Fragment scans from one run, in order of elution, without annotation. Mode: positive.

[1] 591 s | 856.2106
223.0623 27
225.0469 17
285.0119 16
300.0640 32
301.0560 27
343.0115 23
355.0734 62
356.0716 34
357.0686 53
358.0706 29
359.0608 14
361.0264 25
362.0317 31
371.1029 19
375.0790 13
431.0938 35
853.2182 14
856.2112 100

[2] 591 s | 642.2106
223.0638 16
225.0424 17
237.0789 67
238.0820 12
267.0013 17
281.0536 24
285.0087 46
299.0629 59
300.0654 16
303.0247 10
341.0166 23
355.0712 100
356.0712 31
357.0716 25
359.0290 20
361.0238 11
371.1089 13
373.0875 10

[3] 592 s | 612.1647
223.0646 55
224.0649 9
225.0432 50
226.0432 11
267.9958 8
281.0497 36
282.0516 10
285.0122 27
297.0815 8
299.0643 100
300.0604 22
301.0634 10
303.0146 8
355.0735 66
356.0698 32
357.0672 21
373.0784 9
418.9909 8

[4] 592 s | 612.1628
207.0340 9
223.0646 28
224.0643 9
225.0423 51
226.0435 12
281.0490 31
282.0453 7
285.0096 28
287.0118 6
299.0624 100
300.0642 32
301.0600 8
303.0279 11
355.0689 73
356.0681 29
357.0681 14
358.0822 6
373.0802 12

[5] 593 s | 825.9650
227.2066 23
239.9440 13
346.8857 16
439.0354 12
446.1436 15
560.4725 14
568.9661 15
586.8058 14
638.5432 12
643.5287 13
649.8404 13
675.2510 12
694.0033 13
808.6590 15
821.6277 15
822.0502 25
823.0233 14
825.9686 100

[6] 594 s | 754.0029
223.1319 6
260.0026 6
261.1689 17
326.9974 8
497.7231 6
563.4893 9
575.4949 6
579.5396 6
585.3744 7
592.5405 6
645.4122 7
672.0239 6
674.2803 6
711.9581 100
712.9649 11
713.9517 20
714.9715 9
751.4711 8

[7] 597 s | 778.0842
224.0661 4
233.1715 5
299.0585 5
340.1081 5
355.0746 11
360.0519 4
377.0519 5
385.1574 4
432.0881 6
456.9664 5
476.0150 4
521.9485 4
540.4158 5
561.9819 4
658.5552 5
693.9891 100
694.9963 20
775.5366 4

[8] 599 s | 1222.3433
223.0604 21
239.0932 20
297.0811 16
299.0607 58
300.0623 29
355.0720 100
356.0685 31
357.0662 31
359.0272 27
371.1033 76
372.1093 42
373.1012 27
429.0879 92
430.0852 41
431.0891 22
445.1214 69
446.1284 22
447.1081 23

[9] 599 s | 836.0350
200.1439 14
216.1293 14
263.9478 13
349.2527 15
355.0696 20
503.0483 15
548.4210 14
664.5121 12
706.4423 13
719.4675 12
738.9443 15
792.9838 16
797.4348 14
807.8486 16
808.0078 100
808.0803 12
809.0075 24
836.0315 49

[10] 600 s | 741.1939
225.0419 22
239.0934 17
240.0935 9
281.0535 28
282.0480 8
285.0080 9
299.0609 100
300.0600 19
301.0592 14
341.0188 22
344.9773 9
355.0731 14
356.0748 7
359.0271 52
360.0296 17
361.0237 13
415.0388 25
416.0399 7

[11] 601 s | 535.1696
225.0401 25
235.0818 13
239.1055 21
261.8968 15
273.1975 17
276.1977 16
282.2783 25
283.2840 13
286.0144 13
299.0598 100
300.0656 20
304.0204 14
326.9868 15
335.3360 17
344.9845 17
355.0751 46
359.0337 17
377.9232 18

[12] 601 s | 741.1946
221.0837 8
225.0442 16
239.0944 24
281.0500 29
282.0501 8
285.0105 11
299.0626 100
300.0623 20
301.0618 11
326.9673 12
341.0180 15
344.9789 22
355.0736 16
359.0292 54
360.0280 22
361.0277 10
415.0378 23
416.0362 11

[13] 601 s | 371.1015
189.1223 10
209.0090 11
242.9390 7
245.1875 7
259.0707 10
266.9956 20
268.9825 19
283.0239 13
283.0432 15
285.0086 100
286.0137 20
288.0143 18
297.1151 10
299.0666 26
300.0613 23
301.1561 14
303.0052 11
369.2912 11

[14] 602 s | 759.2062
223.0654 14
225.0435 42
239.0952 31
281.0439 17
285.0120 26
299.0607 96
300.0569 40
341.0169 25
355.0692 74
356.0742 32
357.0671 22
359.0268 100
371.0931 29
415.0377 68
430.1021 17
431.0889 16
713.9806 16
756.5154 18

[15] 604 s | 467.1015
221.0377 3
224.0731 4
225.0431 10
226.0462 6
227.0556 7
284.0240 3
298.0474 3
326.9870 4
342.0330 5
343.0256 5
344.9956 7
346.0108 5
359.0282 11
360.0461 6
361.0306 18
362.0265 10
363.0254 9
467.1038 100

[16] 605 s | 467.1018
226.0696 6
228.0226 6
247.1044 7
255.1361 7
256.2655 6
267.9992 5
290.9693 5
297.1293 6
343.0108 11
344.0148 21
345.0036 13
348.9844 5
349.1081 6
360.0304 18
361.0267 27
362.0271 15
363.0201 6
467.1037 100

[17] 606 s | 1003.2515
281.0511 25
299.0630 29
341.0229 36
343.0210 22
355.0712 69
356.0711 29
357.0659 44
359.0257 34
360.0269 40
361.0309 30
371.1017 30
373.0865 30
400.9752 26
415.0335 100
416.0410 25
429.0914 38
489.0519 47
490.0529 26

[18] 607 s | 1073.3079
223.0634 14
226.0459 14
281.0521 16
285.0100 19
297.0804 15
299.0610 67
355.0699 100
356.0682 51
357.0743 24
359.0317 26
360.0291 20
371.0998 68
372.1072 25
415.0494 15
429.0886 67
430.0847 39
431.0888 26
445.1294 44

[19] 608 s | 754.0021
221.1291 16
295.0120 13
334.2101 15
334.9905 19
339.2964 13
355.3152 16
395.9233 14
434.2418 14
437.1078 13
552.5073 17
563.4940 13
657.5115 15
711.9645 100
712.0352 24
712.9789 13
713.9537 62
751.4685 14
752.3757 12

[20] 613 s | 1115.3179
239.0959 12
240.0950 15
281.0503 14
285.0103 24
299.0585 24
341.0222 11
355.0705 100
356.0694 32
358.0797 12
359.0305 43
371.1028 59
372.0979 13
373.1122 13
415.0353 12
429.0944 51
430.0915 14
445.1202 23
503.1096 20

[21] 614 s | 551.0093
198.1468 68
213.1657 42
227.0168 44
271.1709 77
282.0564 42
282.2849 50
285.0097 55
299.0610 39
310.9102 43
355.0677 100
415.9703 43
424.9792 66
429.0859 36
434.0377 36
447.0481 37
453.9948 67
517.3892 39
535.0020 39

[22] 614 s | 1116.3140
223.0618 12
239.0943 32
281.0495 14
299.0593 30
300.0568 14
301.0612 11
355.0715 100
356.0703 40
357.0670 27
359.0330 27
371.1015 29
372.0999 11
373.0833 17
429.0870 33
430.0894 17
445.1230 12
446.1174 12
503.1085 21

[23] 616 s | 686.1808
223.0648 37
224.0649 12
225.0440 39
226.0395 11
281.0517 24
282.0503 14
285.0085 35
299.0600 100
300.0630 19
341.0150 11
355.0732 90
356.0671 25
357.0671 15
359.0255 49
360.0267 12
429.0892 19
430.0890 15
431.0930 11

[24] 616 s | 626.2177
191.0009 15
223.0661 45
225.0391 17
226.0452 19
229.0381 15
251.0567 13
267.0049 27
268.9736 20
281.0501 33
285.0113 78
287.0151 15
299.0605 74
341.0160 29
355.0717 100
356.0706 27
357.0651 38
359.0257 29
360.0250 22

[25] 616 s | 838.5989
193.1424 17
234.1818 18
247.1695 18
319.2110 16
340.9513 19
355.0684 34
359.0280 12
376.0720 12
403.9051 12
415.2676 13
465.3454 19
491.0452 19
510.3662 14
563.0843 16
674.1415 12
808.0009 21
836.0291 100
837.0096 12

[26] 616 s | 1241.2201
355.0719 14
359.0276 6
372.0897 6
374.0757 6
429.0963 5
504.1024 5
1077.2567 93
1078.2551 100
1079.2548 92
1080.2660 64
1080.3768 7
1081.2666 29
1081.5525 5
1082.2700 16
1083.2386 7
1202.1882 6
1221.8879 8
1237.3983 7

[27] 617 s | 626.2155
223.0640 50
225.0430 35
226.0473 11
227.0229 13
267.0003 16
281.0490 24
285.0095 46
286.0090 16
299.0616 91
300.0643 14
303.0237 13
341.0182 12
355.0697 100
356.0712 25
357.0667 17
359.0281 29
373.0764 10
429.0899 13

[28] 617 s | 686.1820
223.0631 66
225.0462 49
281.0514 29
283.0303 14
285.0098 33
286.0103 15
299.0621 79
300.0615 22
301.0615 14
341.0136 14
355.0717 100
356.0724 28
357.0697 20
358.0778 15
359.0267 24
360.0263 14
373.0759 12
429.0832 18

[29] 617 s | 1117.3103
239.0943 39
241.0863 18
281.0531 23
299.0654 49
300.0622 17
303.0150 18
355.0711 100
356.0728 48
357.0735 18
359.0315 26
371.1019 27
372.0966 29
373.0895 21
429.0869 51
430.0868 32
431.0923 24
445.1148 31
447.0987 18

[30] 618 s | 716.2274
223.0622 43
225.0426 19
237.0807 88
238.0813 13
239.0763 24
239.0916 19
266.9987 11
285.0139 19
299.0627 83
341.0164 26
355.0722 100
356.0716 45
357.0746 17
359.0256 66
360.0277 31
373.0785 13
429.0961 13
603.5264 18

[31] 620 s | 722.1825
225.0535 31
237.0769 81
238.0827 41
239.0770 47
285.0111 38
288.0124 26
299.0633 36
301.0545 30
343.0105 25
355.0659 42
356.0675 74
357.0677 100
358.0626 49
360.0323 56
361.0191 36
430.0795 23
431.0797 39
722.1891 37

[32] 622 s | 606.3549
234.9396 28
236.9351 15
252.9510 100
253.9697 13
254.9384 6
254.9662 7
255.9353 7
266.2542 8
276.9857 7
277.9876 9
284.9911 7
303.0392 8
307.8697 8
310.0688 11
326.2812 9
373.7736 7
452.7261 6
569.2955 6

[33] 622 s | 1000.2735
223.0623 19
239.0908 24
285.0200 26
299.0633 67
355.0674 98
356.0558 19
359.0298 100
360.0279 22
371.0974 49
372.1027 19
399.4029 18
415.0355 36
429.0864 34
430.0894 33
453.0551 18
523.4757 19
549.0262 21
845.0723 24

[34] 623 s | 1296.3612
223.0637 18
299.0624 31
341.0150 19
355.0737 100
356.0741 21
357.0695 37
357.1321 17
359.0266 36
371.1009 71
372.1016 48
415.0413 17
429.0871 51
429.1233 17
431.0939 21
445.1181 51
490.0538 13
503.0987 20
504.0940 16

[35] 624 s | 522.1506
195.1028 9
198.1041 11
239.1060 13
240.0962 9
281.0502 34
299.0605 100
300.0642 21
326.9711 26
342.9935 11
343.0188 9
344.9759 10
345.9702 11
346.9840 10
359.0383 10
389.2071 10
439.8428 11
449.3316 11
519.4098 9

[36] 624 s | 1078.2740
223.0657 24
239.0952 28
299.0638 32
341.0208 28
355.0704 100
357.0722 84
358.0685 37
359.0264 41
360.0267 30
371.0988 68
372.1044 27
373.1020 43
415.0413 39
429.0870 58
430.0861 33
431.0859 51
448.1184 23
1078.2583 31

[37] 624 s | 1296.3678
223.0612 22
226.0373 13
226.0629 12
227.0490 12
286.0124 19
299.0624 18
301.0546 18
344.9857 10
355.0671 55
371.1006 100
372.1016 10
373.0948 39
429.0890 47
431.1032 15
445.1254 46
447.1061 22
839.9800 11
1121.5925 14

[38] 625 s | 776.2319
269.9799 6
300.0645 6
341.0190 6
355.0704 29
356.0893 7
357.0614 11
373.0802 11
402.9874 7
421.0105 7
429.0955 7
431.2924 7
485.3112 6
491.4334 7
560.3776 6
561.9822 8
693.9923 100
694.9905 15
701.9814 5

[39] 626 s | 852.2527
223.0668 4
281.0504 7
285.0081 9
299.0604 11
300.0651 4
341.0205 10
355.0706 40
356.0697 16
357.0683 13
359.0290 19
371.0998 4
372.0993 6
373.0868 5
429.0890 12
430.0855 9
807.9996 100
809.0097 16
810.0144 5

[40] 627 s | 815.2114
221.0824 21
225.0457 22
239.0963 100
240.0949 33
281.0524 22
285.0055 27
299.0637 74
300.0577 34
341.0179 27
355.0740 73
360.0338 29
373.0787 52
415.0294 21
417.0287 20
418.9939 26
420.9832 18
425.1719 17
429.0887 34

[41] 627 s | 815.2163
225.0417 15
239.0946 25
281.0495 17
285.0135 27
299.0614 55
341.0180 19
344.9744 17
355.0719 100
356.0709 30
357.0674 12
359.0282 46
373.0794 11
400.9857 12
415.0335 23
416.0322 13
417.0322 10
418.9961 15
420.9993 12

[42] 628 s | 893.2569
207.0706 8
221.0867 9
225.0662 11
281.0512 14
282.0485 9
297.0857 12
299.0612 41
300.0624 13
355.0697 100
356.0692 20
357.0703 24
359.0316 26
360.0362 10
361.0314 20
371.1032 19
415.0375 17
429.0883 22
430.0865 17

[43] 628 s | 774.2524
223.0646 20
225.0398 10
281.0531 11
299.0610 36
300.0644 10
341.0139 17
355.0699 100
356.0716 28
357.0642 15
359.0302 25
360.0294 13
361.0319 7
371.1017 21
373.0849 9
429.0853 13
430.0919 15
445.1239 11
693.9935 45

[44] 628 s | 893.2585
191.0338 12
227.0291 12
241.0908 12
281.0474 19
303.0179 13
323.0775 16
327.9719 13
355.0685 100
356.0695 54
357.0703 12
359.0291 37
371.1037 14
373.0758 30
418.9967 16
429.0858 18
431.0913 19
432.0905 16
445.1246 15

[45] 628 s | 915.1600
224.0648 14
263.8325 10
462.7764 10
469.6740 12
508.4519 9
536.9562 12
551.0255 11
561.1282 12
570.9940 11
607.4984 12
666.2715 14
855.2084 97
856.2078 85
857.2083 100
858.2214 32
859.2136 20
862.6668 11
911.7296 11

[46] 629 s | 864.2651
223.0645 10
237.0791 63
238.0823 12
239.0927 10
281.0526 11
285.0120 24
299.0613 40
300.0594 10
341.0148 18
355.0691 100
356.0732 42
357.0653 14
359.0279 31
360.0241 10
361.0301 10
371.0982 29
373.0832 13
429.0923 28

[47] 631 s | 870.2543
237.0793 72
299.0625 25
301.0582 34
355.0685 79
356.0711 60
357.0698 100
358.0733 29
359.0270 26
359.0634 29
360.0284 25
371.1024 52
372.1006 44
373.0996 72
374.0984 24
429.0891 26
431.0881 46
432.0824 33
445.1183 24

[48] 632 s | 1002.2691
223.0646 24
224.0633 20
281.0605 22
299.0618 100
300.0603 24
355.0708 65
356.0695 42
357.0773 44
359.0269 43
360.0432 28
371.1004 68
372.0990 22
417.1003 20
429.0837 41
430.0957 55
431.0848 26
431.1207 21
608.9819 20

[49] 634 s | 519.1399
223.0617 8
225.0412 24
239.0937 12
281.0526 58
282.0510 8
283.0285 21
299.0626 100
300.0641 33
301.0662 9
326.9736 19
329.9579 7
341.0260 6
344.9784 24
345.9732 8
346.9780 10
359.0254 6
360.0328 7
362.9893 9

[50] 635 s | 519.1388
207.0333 3
225.0432 13
239.0961 9
281.0497 29
282.0537 11
283.0322 10
299.0620 100
300.0633 21
301.0587 6
326.9635 13
341.0199 3
344.9785 27
345.9779 9
346.9781 5
359.0286 11
360.0297 4
362.9876 4
415.0349 5

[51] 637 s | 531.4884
197.0883 5
221.0855 12
225.0436 18
239.0959 28
241.0905 5
281.0497 44
282.0284 7
283.0281 9
299.0625 100
326.9637 12
341.0183 7
344.9731 35
359.0214 6
361.1994 5
415.0453 20
492.3242 5
503.1091 7
531.4813 55

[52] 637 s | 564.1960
227.2067 12
237.0804 20
267.0579 11
271.2626 12
282.2841 37
299.3012 13
301.0281 16
309.3231 20
310.3104 100
324.2470 12
349.1774 16
395.2466 10
412.8900 13
426.7622 13
464.9786 21
515.3035 16
562.3420 16
562.5219 9

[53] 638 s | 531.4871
223.0572 9
225.0474 11
239.0902 14
248.2108 8
267.0876 9
281.0509 26
283.0274 11
299.0631 100
326.9654 23
343.0119 7
344.9773 16
345.0320 9
353.2806 9
359.0245 8
361.2132 7
415.0378 21
453.0311 11
531.4880 73

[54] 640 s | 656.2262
208.0345 2
210.0331 2
223.0625 9
224.0557 2
237.0795 100
237.1272 2
238.0831 13
239.0228 3
239.0771 14
241.0374 2
281.0478 4
299.0523 2
302.0494 3
312.0962 3
313.1012 4
341.0072 2
359.0176 2
566.2424 2

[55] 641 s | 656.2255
180.8697 2
207.0433 4
223.0633 7
225.0403 5
237.0807 100
238.0798 19
239.0760 10
240.0762 2
256.0957 2
290.9459 2
299.0601 4
299.2248 2
300.0628 3
311.0996 9
314.0971 2
395.2897 2
455.3384 2
557.4495 3

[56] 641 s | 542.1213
225.0406 21
242.0963 12
269.0082 15
281.0508 27
282.0481 29
283.0555 28
284.0386 24
285.0527 22
299.0628 45
300.0585 12
301.0617 50
302.0610 36
303.0568 46
331.9725 13
344.9927 12
345.9813 18
540.0376 13
542.1180 100

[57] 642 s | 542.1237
204.0609 22
223.0826 22
227.0526 46
266.0225 24
277.0588 22
279.1616 31
281.0511 28
284.0338 42
285.0511 22
299.0677 26
301.0711 37
302.0685 53
311.1422 33
328.9737 27
347.9716 49
360.0743 22
416.0336 22
542.1234 100

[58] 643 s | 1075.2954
223.0596 27
285.0101 13
297.0856 17
299.0644 24
300.0618 16
301.0570 11
355.0712 100
356.0702 46
357.0730 27
359.0262 23
371.1040 35
372.1031 12
373.0896 16
429.0890 53
430.0872 25
431.0949 24
445.1288 12
447.1210 15

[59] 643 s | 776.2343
223.0642 19
239.1004 14
281.0468 12
285.0154 12
299.0613 33
300.0643 11
319.1905 14
355.0663 49
356.0694 30
359.0320 24
429.0871 14
541.0142 13
589.4866 13
589.5300 14
693.8542 11
693.9919 100
717.5484 13
773.5668 12

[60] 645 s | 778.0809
227.0194 12
281.0489 12
285.0033 10
297.0805 16
299.0621 22
301.0532 10
337.8516 9
355.0753 33
356.0717 25
359.0255 31
373.1048 11
429.0855 9
443.0451 10
493.8932 16
623.0840 9
693.9956 100
694.0798 9
694.9970 18

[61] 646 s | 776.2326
227.0352 8
239.0923 13
281.0470 8
295.0952 8
299.0586 28
300.0638 16
301.0577 8
341.0241 13
355.0725 23
359.0238 9
360.0289 8
371.1038 11
430.0814 8
475.0013 13
477.1846 10
575.2180 8
589.5225 8
693.9894 100

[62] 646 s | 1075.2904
239.0993 16
298.0831 24
299.0619 52
301.0610 18
338.1142 13
355.0714 100
356.0700 27
357.0653 26
358.0773 19
371.1004 35
372.1049 20
373.0940 42
429.0972 50
430.0949 24
445.1172 17
855.0527 15
859.3194 14
932.1607 14

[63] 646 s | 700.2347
223.0650 34
225.0412 11
281.0502 17
285.0086 30
286.0150 9
297.0809 9
299.0608 66
300.0618 12
341.0188 21
342.0224 13
355.0702 100
356.0689 54
357.0651 18
359.0299 34
360.0284 18
361.0247 10
373.0826 13
429.0920 12

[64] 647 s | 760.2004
223.0622 28
225.0436 11
268.9738 7
281.0533 11
285.0073 22
299.0632 48
300.0652 15
301.0634 8
341.0162 7
355.0710 100
356.0701 30
357.0629 13
359.0317 21
360.0305 7
371.0992 12
374.0860 7
429.0903 7
431.0811 7

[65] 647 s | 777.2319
223.0686 15
225.0411 10
239.0905 18
240.0961 11
268.9832 13
285.0077 12
299.0615 35
355.0676 21
356.0712 21
359.0248 18
418.9924 11
429.1036 10
461.9456 18
475.0037 34
476.0054 20
563.0825 10
693.9931 100
775.5791 12

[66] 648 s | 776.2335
199.1647 14
239.0929 28
249.0612 17
282.0551 16
285.0104 21
299.0612 41
343.0062 16
355.0680 78
415.0327 22
421.9857 13
474.9961 33
489.0591 13
493.0122 18
494.0161 14
647.3327 15
693.9924 100
694.9888 13
695.9876 16

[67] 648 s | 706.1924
225.0453 22
285.0090 29
286.0123 22
287.0107 24
299.0601 31
300.0641 35
301.0618 34
302.0569 36
341.0141 18
355.0693 50
356.0700 42
357.0679 100
358.0678 28
359.0605 26
360.0308 26
361.0280 33
362.0265 24
706.1974 53

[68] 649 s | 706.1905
283.0492 23
287.0129 20
299.0628 23
301.0608 35
302.0562 29
342.0223 20
355.0729 41
356.0699 43
357.0659 100
358.0687 69
359.0640 28
360.0276 28
361.0267 23
362.0236 26
373.0877 20
374.1033 22
431.0846 26
706.1901 41

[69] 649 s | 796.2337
237.0781 54
238.0808 18
239.0777 39
281.0484 25
283.0536 19
299.0626 53
300.0618 36
301.0620 37
341.0148 26
355.0696 100
356.0708 45
357.0679 71
358.0677 57
359.0266 41
359.0641 24
360.0283 21
361.0276 46
362.0248 31

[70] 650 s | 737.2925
203.0770 9
313.2781 8
355.8654 8
357.8537 11
441.1487 8
457.2405 9
457.2670 8
465.3542 15
510.9894 7
567.0540 7
569.2589 9
569.3770 100
570.3876 19
586.3589 8
699.4082 8
717.3024 8
733.4993 7
735.4445 12

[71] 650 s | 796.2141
225.0562 31
237.0770 63
238.0804 30
239.0752 24
286.0067 27
299.0607 57
300.0679 50
301.0562 37
343.0190 28
355.0720 100
356.0710 42
357.0688 89
358.0640 33
359.0264 53
361.0265 79
362.0392 25
431.0829 26
796.2076 51

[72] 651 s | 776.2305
200.1731 7
343.0225 10
359.0298 28
360.0256 7
371.1068 9
374.0964 9
422.9564 10
432.0869 7
563.0731 7
576.4307 7
603.5273 9
619.4457 8
641.4756 9
685.0826 7
693.9894 100
694.0447 17
694.9909 20
728.4183 8

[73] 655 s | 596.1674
225.0417 14
239.0940 14
242.0945 16
282.0488 16
285.0070 35
286.0135 21
299.0624 39
300.0616 31
303.0174 24
305.0155 17
310.3101 29
326.9647 14
345.9797 29
355.0699 100
356.0717 38
415.0314 23
418.9982 41
419.9978 20

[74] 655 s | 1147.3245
221.0887 14
239.0916 16
268.9790 12
281.0520 15
285.0036 13
299.0595 27
341.0174 13
355.0709 100
356.0781 38
357.0627 13
359.0273 24
371.1035 36
372.1032 25
373.0902 18
429.0871 36
430.1024 12
431.0845 34
445.1331 12

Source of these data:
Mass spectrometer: maXis
Run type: standard
Method: C18 reversed phase, ESI, maXis Q-TOF
Title: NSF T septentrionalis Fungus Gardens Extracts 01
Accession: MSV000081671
